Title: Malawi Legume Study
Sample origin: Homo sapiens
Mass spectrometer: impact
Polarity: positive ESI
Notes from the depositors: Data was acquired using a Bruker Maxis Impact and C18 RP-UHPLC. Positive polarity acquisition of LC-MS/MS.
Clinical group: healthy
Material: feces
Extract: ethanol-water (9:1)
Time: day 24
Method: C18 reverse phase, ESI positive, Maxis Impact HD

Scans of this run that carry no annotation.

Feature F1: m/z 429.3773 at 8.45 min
**60-100%** 429.379	427.308
**5-25%** 427.213	412.404	411.368	362.939	351.317	310.810	297.944	281.229	253.204	227.047	226.956	203.134	198.986	184.894	181.051	149.095	101.069	97.071	90.978	82.945

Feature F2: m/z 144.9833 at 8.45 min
**60-100%** 121.968
**25-60%** 144.984	131.964
**5-25%** 133.961	85.041

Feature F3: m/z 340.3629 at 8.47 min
**60-100%** 340.361
**25-60%** 338.116
**5-25%** 301.093	299.318	296.161	282.159	277.181	257.881	204.989	198.918	99.122	95.083	88.077	80.948
**0-5%** 338.344	297.283	203.051	175.957	104.009

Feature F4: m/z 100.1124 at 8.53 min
**60-100%** 100.110	83.085

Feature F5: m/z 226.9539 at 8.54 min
**60-100%** 90.976
**25-60%** 158.963
**5-25%** 199.086	184.983	179.147	169.083	168.021	160.098	119.971	119.098

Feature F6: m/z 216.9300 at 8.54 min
**60-100%** 90.969	80.948
**25-60%** 215.129	191.081	188.122	176.127	175.090	173.050

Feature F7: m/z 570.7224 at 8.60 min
**60-100%** 570.721
**5-25%** 568.571	568.378	567.292	556.928	534.370	522.883	452.205	368.837	284.817	223.091	215.148	215.124	213.784	195.972	186.120	175.135	117.089	82.943	81.031
**0-5%** 252.269	247.831

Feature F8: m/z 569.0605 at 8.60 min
**60-100%** 567.332	567.275	566.617	566.582	467.304	363.932	362.927	328.360	314.196	310.301	302.709	283.288	273.186	249.108	191.014	175.135	157.104	87.046	81.030
**25-60%** 349.194	282.280	162.894

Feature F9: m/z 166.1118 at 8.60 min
**60-100%** 124.086
**5-25%** 148.087	125.072	84.044

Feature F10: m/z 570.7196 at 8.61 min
**60-100%** 570.721
**5-25%** 568.866	551.093	537.943	503.322	447.305	346.783	311.218	273.187	253.208	186.127	117.089	101.071	81.032
**0-5%** 443.303	441.311	363.877	294.988	207.025	184.892	169.039	118.096

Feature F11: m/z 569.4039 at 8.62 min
**60-100%** 117.091
**25-60%** 532.693	273.184	226.948	215.144	175.133
**5-25%** 485.047	427.272	352.800	322.754	309.824	263.960	244.167	234.002	233.028	205.162	186.128	182.916	181.102	169.027	139.073	115.080

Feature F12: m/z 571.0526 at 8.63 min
**60-100%** 571.054
**5-25%** 569.438	568.565	568.384	360.253	302.210	273.187	267.182	244.166	215.147	117.091	87.044	81.030
**0-5%** 569.280	429.285	429.152	375.234	346.790	258.814	247.830	186.129	168.038

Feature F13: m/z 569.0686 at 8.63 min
**60-100%** 282.285	81.030
**25-60%** 567.265	564.974	501.155	409.281	355.169	347.790	313.195	273.177	263.122	247.826	234.025	228.819	215.144	186.122	175.124	169.031	167.073	157.110	157.090	117.092

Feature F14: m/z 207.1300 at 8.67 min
**60-100%** 165.111
**25-60%** 166.106
**5-25%** 167.110	160.056	149.081	148.084	147.091	125.091	125.066	124.082	93.044	83.059	80.949

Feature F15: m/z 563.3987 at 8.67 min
**60-100%** 561.324
**25-60%** 310.308
**5-25%** 561.440	561.408	560.519	515.331	464.710	457.285	429.287	322.199	313.206	302.211	282.279	226.950	216.927	215.146	186.120	184.889	175.137	169.029	117.090	90.975

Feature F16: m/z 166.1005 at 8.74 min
**60-100%** 166.099	124.087
**5-25%** 125.086	107.058	84.043
**0-5%** 149.091	148.089

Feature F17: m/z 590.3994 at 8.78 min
**60-100%** 590.399	587.550
**25-60%** 588.555
**5-25%** 588.891	587.494	267.171	244.166	186.119	117.091
**0-5%** 588.454	588.371	587.455	488.327	438.267	371.238	352.902	320.870	307.202	302.939	273.159	233.181	226.956

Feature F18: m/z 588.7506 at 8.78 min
**60-100%** 186.124	117.091	81.028
**25-60%** 553.528	551.390	545.359	540.563	488.332	485.882	457.803	399.021	364.803	340.747	329.150	231.157	222.120	215.138	187.129	184.887	177.117	157.103	148.055

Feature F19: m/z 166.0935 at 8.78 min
**60-100%** 166.097	124.087
**5-25%** 125.089	125.070	107.061

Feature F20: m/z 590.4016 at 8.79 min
**60-100%** 590.401	587.549
**25-60%** 588.554
**5-25%** 429.285	331.234	305.870	267.177	244.167	216.923	175.132	117.093
**0-5%** 588.897	588.384	585.114	352.807	302.207	284.814	273.186	215.143	215.099	184.890	87.042

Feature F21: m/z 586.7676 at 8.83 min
**60-100%** 117.092
**25-60%** 564.382	496.337	494.917	409.759	371.246	302.207	273.186	247.830	244.165	186.123	175.133	157.106	99.078	81.028
**5-25%** 389.250	331.210	184.889

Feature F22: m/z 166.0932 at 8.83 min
**60-100%** 124.087
**5-25%** 148.090	125.073

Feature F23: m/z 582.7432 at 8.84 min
**60-100%** 438.293	247.829	184.889	117.091	115.076	90.977	81.032
**25-60%** 353.921	346.209	263.958	263.236	253.924	252.874	248.163	243.160	218.156	214.140	205.875	186.164	183.115	160.091	152.964

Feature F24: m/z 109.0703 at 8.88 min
**60-100%** 93.066

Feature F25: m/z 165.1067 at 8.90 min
**60-100%** 124.086
**5-25%** 148.087	107.062	84.045
**0-5%** 83.060

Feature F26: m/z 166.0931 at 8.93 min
**60-100%** 166.097	124.087
**5-25%** 148.086	125.086	84.042
**0-5%** 125.071	81.041

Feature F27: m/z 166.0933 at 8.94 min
**60-100%** 124.087
**5-25%** 148.087	125.080
**0-5%** 124.132

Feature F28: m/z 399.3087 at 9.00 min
**60-100%** 399.310
**5-25%** 397.278	337.167	332.972	298.879	285.811	269.881	265.960	254.093	229.107	213.013	211.044	185.893	184.891	162.048	153.166
**0-5%** 397.163	311.834	266.887	265.905	243.935	90.974

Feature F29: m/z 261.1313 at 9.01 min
**60-100%** 261.132
**5-25%** 177.115	158.968	157.080	148.084	137.076	126.028	116.967	107.049	90.975
**0-5%** 201.076	150.139	136.053

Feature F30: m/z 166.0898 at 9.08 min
**60-100%** 124.086
**5-25%** 148.088	84.042
**0-5%** 125.089	125.070

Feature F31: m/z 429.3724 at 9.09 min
**60-100%** 427.304	226.952
**25-60%** 429.379	165.093	158.964
**5-25%** 427.749	427.234	427.187	426.084	401.343	390.329	282.282	259.012	226.904	205.120	184.888	138.057	137.096	135.110	123.085	101.068	90.975

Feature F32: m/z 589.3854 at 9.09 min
**60-100%** 587.549
**5-25%** 587.502	87.043
**0-5%** 81.027

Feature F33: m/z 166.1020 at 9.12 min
**60-100%** 124.087
**5-25%** 148.085	125.087	125.070	107.060	83.059
**0-5%** 84.043

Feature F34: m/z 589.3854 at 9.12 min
**60-100%** 587.550
**5-25%** 589.389	388.846
**0-5%** 320.865	159.964

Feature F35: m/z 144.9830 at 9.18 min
**60-100%** 121.965
**25-60%** 144.982
**5-25%** 131.960
**0-5%** 85.040

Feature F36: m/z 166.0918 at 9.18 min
**60-100%** 124.086
**5-25%** 149.078	148.088	125.085
**0-5%** 124.119	107.056	84.043

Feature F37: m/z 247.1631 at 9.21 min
**60-100%** 124.086
**5-25%** 247.164	165.111	161.103	148.084	125.092	80.951
**0-5%** 178.013	83.057

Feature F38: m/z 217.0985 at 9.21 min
**60-100%** 80.945
**25-60%** 200.132	128.107	107.082
**5-25%** 190.072	176.115	175.074	173.989	150.028

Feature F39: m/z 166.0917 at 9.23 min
**60-100%** 124.086
**5-25%** 149.081	148.086	125.085
**0-5%** 107.060	83.058	81.039

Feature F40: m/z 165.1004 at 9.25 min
**60-100%** 124.087
**25-60%** 148.086
**5-25%** 136.086	125.068	84.045	83.058
**0-5%** 111.984

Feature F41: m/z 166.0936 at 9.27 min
**60-100%** 166.097	124.087
**5-25%** 148.086	125.084	107.061
**0-5%** 137.087	133.084	124.053	121.076	83.060

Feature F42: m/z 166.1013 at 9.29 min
**60-100%** 166.098	124.087
**5-25%** 148.088
**0-5%** 126.082	125.087	125.073	123.092	83.060

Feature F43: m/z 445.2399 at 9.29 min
**60-100%** 445.243	443.335
**25-60%** 443.300	443.224
**5-25%** 403.791	399.239	389.276	365.297	343.201	342.144	331.955	313.902	309.241	301.272	270.061	263.962	255.132	219.004	211.131	195.965	184.889	125.021

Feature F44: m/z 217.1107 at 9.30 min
**60-100%** 80.947
**25-60%** 90.977
**5-25%** 175.083	162.099	148.931	148.086	145.041	138.115	137.098	82.945

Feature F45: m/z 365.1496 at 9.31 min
**60-100%** 226.952	158.966	90.977
**25-60%** 363.179	281.150	255.081	213.162	192.115	168.039	101.071
**5-25%** 341.789	215.135	184.805	161.020	160.971	137.059	80.946

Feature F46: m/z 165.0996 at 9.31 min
**60-100%** 124.087
**5-25%** 148.086	125.070	84.046
**0-5%** 136.087	125.089

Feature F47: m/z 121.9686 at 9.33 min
**60-100%** 121.966
**5-25%** 94.036

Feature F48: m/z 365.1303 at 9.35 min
**60-100%** 226.951	90.976
**5-25%** 363.169	345.774	303.163	295.946	292.075	256.950	252.876	240.127	235.059	192.071	185.887	178.008	170.029	169.032	167.110	161.018	158.966	140.977	123.043	82.944

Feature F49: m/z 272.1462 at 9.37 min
**60-100%** 230.141
**25-60%** 270.277
**5-25%** 270.322	232.134	231.133	225.112	184.888	180.977	155.011	149.068	147.007	135.000	123.086	116.993

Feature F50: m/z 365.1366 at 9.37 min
**60-100%** 365.140
**25-60%** 226.953
**5-25%** 363.290	363.208	363.168	321.920	320.870	319.049	289.030	273.106	260.958	252.824	252.000	216.082	191.015	184.892	159.977	158.961	153.088	151.013	108.986	90.968

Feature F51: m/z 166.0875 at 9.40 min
**60-100%** 124.086
**5-25%** 148.091	125.084	125.069	107.062	84.044

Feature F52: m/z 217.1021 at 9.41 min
**60-100%** 217.105
**25-60%** 80.946
**5-25%** 90.975
**0-5%** 201.106	189.143	178.114	175.100	173.986	173.105	166.937	160.075	150.936	148.980	148.935	82.938

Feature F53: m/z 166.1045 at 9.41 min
**60-100%** 124.087
**5-25%** 148.082	125.083	84.043

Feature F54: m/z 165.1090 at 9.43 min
**60-100%** 124.087
**25-60%** 165.112
**5-25%** 148.087	125.071	107.059	84.041	83.061
**0-5%** 124.042	82.068

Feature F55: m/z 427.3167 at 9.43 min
**60-100%** 90.976
**25-60%** 425.255	226.928
**5-25%** 425.309	425.211	425.171	424.016	311.126	261.007	258.893	253.142	242.857	221.121	208.872	203.047	193.084	190.014	188.894	182.082	158.964	105.002	101.070

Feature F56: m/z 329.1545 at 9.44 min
**60-100%** 329.158
**25-60%** 207.121	158.966	90.977
**5-25%** 327.257	283.156	263.876	261.143	255.124	204.991	197.077	193.009	159.967	149.062	132.987
**0-5%** 263.956	261.892	240.981	212.881	165.112	162.990	87.978

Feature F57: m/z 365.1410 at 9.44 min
**60-100%** 365.141
**25-60%** 90.976
**5-25%** 363.205	363.180	323.143	322.094	318.872	296.095	260.161	252.875	251.131	237.107	231.092	226.956	219.098	216.922	184.890	158.966	114.094
**0-5%** 231.062	159.959	105.001

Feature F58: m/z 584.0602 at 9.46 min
**60-100%** 582.373
**25-60%** 584.060
**5-25%** 581.290	578.628	519.248	497.271	408.939	368.958	325.293	317.879	301.212	278.147	255.134	252.856	222.974	209.080	196.071	195.970	173.119	158.963	87.976	81.029

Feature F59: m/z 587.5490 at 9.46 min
**60-100%** 587.552
**5-25%** 585.510	585.401	585.076	584.739	584.395	584.051	574.044	494.898	368.956	352.952	352.886	337.096	298.977	295.919	291.120	222.054	206.145	195.966	168.107	123.043	97.101

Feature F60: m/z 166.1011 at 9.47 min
**60-100%** 124.087
**5-25%** 148.086
**0-5%** 107.057
